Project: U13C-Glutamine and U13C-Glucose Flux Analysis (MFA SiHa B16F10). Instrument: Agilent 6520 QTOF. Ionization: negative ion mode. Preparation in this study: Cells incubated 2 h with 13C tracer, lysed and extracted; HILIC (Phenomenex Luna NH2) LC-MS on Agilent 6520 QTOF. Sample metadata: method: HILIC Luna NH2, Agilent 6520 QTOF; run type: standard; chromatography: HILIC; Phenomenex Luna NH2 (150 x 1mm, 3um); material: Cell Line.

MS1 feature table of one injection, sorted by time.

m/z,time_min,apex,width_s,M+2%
318.889,30.74,9.2e2,29,-
196.904,30.74,7.8e2,23,-
265.001,30.74,7.6e2,7,-
404.225,30.76,7.6e2,14,-
367.243,30.78,1.2e3,100,-
335.038,30.78,8.4e2,9,-
413.874,30.78,8.3e2,14,-
494.947,30.78,7.3e2,26,-
443.133,30.79,9.0e2,7,-
257.924,30.79,7.3e2,7,-
253.019,30.81,1.6e3,50,-
418.075,30.81,8.7e2,18,-
263.103,30.83,1.0e3,11,-
195.034,30.83,8.6e2,21,-
416.266,30.83,7.6e2,21,-
312.986,30.86,9.3e2,30,-
199.169,30.88,8.5e2,38,-
354.855,30.88,8.4e2,67,-
274.878,30.89,1.0e3,12,-
393.290,30.89,1.0e3,51,-
430.837,30.89,9.3e2,9,-
175.163,30.89,7.4e2,28,-
361.186,30.93,9.5e2,15,-
265.002,30.93,8.2e2,19,-
407.154,30.94,9.7e2,17,-
287.911,30.96,8.7e2,44,-
272.099,30.96,7.9e2,16,-
327.024,30.98,8.8e2,11,-
202.054,30.98,7.6e2,33,-
241.216,30.99,1.1e3,30,-
350.108,30.99,7.6e2,24,-
345.083,31.01,9.6e2,9,-
152.929,31.01,8.3e2,23,-
447.268,31.01,7.7e2,10,-
318.151,31.03,1.3e3,6,-
294.889,31.06,1.2e3,59,-
199.171,31.06,9.1e2,12,-
272.101,31.08,7.6e2,8,-
304.171,31.08,7.6e2,23,-
430.834,31.09,1.1e3,30,-
